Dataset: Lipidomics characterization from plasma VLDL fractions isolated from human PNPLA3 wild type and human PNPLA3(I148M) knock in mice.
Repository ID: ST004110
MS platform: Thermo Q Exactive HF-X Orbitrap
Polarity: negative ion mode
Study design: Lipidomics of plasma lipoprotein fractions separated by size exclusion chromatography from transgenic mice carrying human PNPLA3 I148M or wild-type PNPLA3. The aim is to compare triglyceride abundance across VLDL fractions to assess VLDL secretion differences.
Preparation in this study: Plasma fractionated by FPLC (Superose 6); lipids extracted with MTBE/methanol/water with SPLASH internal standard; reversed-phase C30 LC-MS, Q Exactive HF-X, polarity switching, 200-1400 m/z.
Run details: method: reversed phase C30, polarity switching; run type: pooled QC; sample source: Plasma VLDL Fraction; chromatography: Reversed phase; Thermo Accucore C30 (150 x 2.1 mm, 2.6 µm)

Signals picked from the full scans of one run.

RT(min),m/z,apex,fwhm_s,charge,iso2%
22.44,807.765,3.3e4,23,-,-
22.45,831.855,3.2e4,81,-,-
22.45,638.600,2.2e4,14,-,-
22.45,629.443,2.2e4,5,-,-
22.45,854.809,2.2e4,5,-,-
22.46,703.575,2.0e4,5,-,-
22.47,450.993,2.2e4,13,-,-
22.48,472.391,2.3e4,35,-,-
22.48,832.858,2.2e4,4,-,-
22.48,780.737,2.2e4,6,-,-
22.48,271.013,2.0e4,7,-,-
22.48,213.113,2.0e4,4,-,-
22.48,249.042,2.6e4,4,-,-
22.48,288.140,2.4e4,12,-,-
22.48,503.431,2.1e4,5,-,-
22.49,815.699,2.5e4,4,-,-
22.49,718.611,2.2e4,9,-,-
22.50,845.870,3.3e4,92,-,-
22.51,540.833,2.2e4,23,-,-
22.52,214.526,2.4e4,3,-,-
22.52,760.585,2.3e4,13,-,-
22.52,564.895,2.2e4,16,-,-
22.52,226.007,2.1e4,8,-,-
22.52,269.212,2.0e4,14,-,-
22.52,703.620,2.1e4,13,-,-
22.53,663.550,2.6e4,5,-,-
22.54,668.610,2.8e4,11,-,-
22.54,432.984,2.4e4,45,-,-
22.54,507.900,2.2e4,6,-,-
22.54,525.452,2.2e4,24,-,-
22.54,283.265,2.2e4,7,-,-
22.54,585.456,2.1e4,6,-,-
22.54,828.623,2.0e4,10,-,-
22.55,570.825,2.5e4,5,-,-
22.55,349.875,2.3e4,12,-,-
22.55,620.529,2.3e4,21,-,-
22.55,873.902,2.2e4,15,-,-
22.55,751.702,3.1e4,12,-,-
22.55,541.429,2.1e4,7,-,-
22.55,525.517,2.1e4,8,-,-
22.56,653.610,2.4e4,4,-,-
22.56,214.533,2.4e4,2,-,-
22.56,703.465,2.2e4,10,-,-
22.57,280.945,2.5e4,25,-,-
22.57,568.889,2.2e4,22,-,-
22.58,662.539,3.2e4,22,-,-
22.58,338.198,2.6e4,10,-,-
22.58,553.426,2.3e4,9,-,-
22.58,314.908,2.0e4,6,-,-
22.59,336.969,2.5e4,9,-,-
22.59,639.597,2.3e4,3,-,-
22.59,854.809,2.2e4,17,-,-
22.59,497.485,2.2e4,8,-,-
22.59,305.147,2.8e4,140,-,-
22.59,592.452,2.6e4,36,-,-
22.59,313.175,2.1e4,3,-,-
22.60,935.938,3.0e4,38,-,-
22.60,230.986,2.1e4,4,-,-
22.61,257.212,4.8e4,283,-,-
22.63,853.805,3.7e4,131,-,-
22.64,881.836,2.6e4,7,-,-
22.64,542.488,2.5e4,9,-,-
22.64,712.691,2.3e4,4,-,-
22.64,280.975,2.2e4,9,-,-
22.64,793.766,2.2e4,9,-,-
22.65,665.627,3.0e4,12,-,-
22.65,577.443,2.3e4,8,-,-
22.65,271.013,2.2e4,10,-,-
22.65,535.935,2.0e4,13,-,-
22.66,257.052,2.3e4,18,-,-
22.67,639.596,3.5e4,8,-,-
22.68,655.160,2.3e4,12,-,-
22.68,461.160,2.2e4,29,-,-
22.69,229.181,5.2e4,183,-,-
22.69,593.495,2.6e4,30,-,-
22.69,414.985,2.6e4,23,-,-
22.70,564.895,2.6e4,5,-,-
22.70,871.761,2.3e4,8,-,-
22.70,214.530,2.3e4,8,-,-
22.70,668.611,2.5e4,4,-,-
22.70,715.501,2.1e4,5,-,-
22.70,887.918,2.1e4,8,-,-
22.71,629.444,2.3e4,16,-,-
22.71,540.833,2.3e4,5,-,-
22.71,394.175,2.1e4,13,-,-
22.72,714.623,2.8e4,22,-,-
22.72,553.522,2.1e4,7,-,-
22.73,313.175,2.5e4,8,-,-
22.73,450.994,2.4e4,16,-,-
22.73,486.424,2.2e4,7,-,-
22.74,481.428,2.1e4,4,-,-
22.76,315.092,4.6e4,78,-,-
22.76,561.455,2.6e4,10,-,-
22.76,703.465,2.5e4,20,-,-
22.76,718.612,2.4e4,4,-,-
22.76,541.429,2.4e4,14,-,-
22.76,348.963,2.3e4,13,-,-
22.77,662.539,3.0e4,19,-,-
22.77,481.332,2.6e4,12,-,-
22.77,214.532,2.5e4,14,-,-
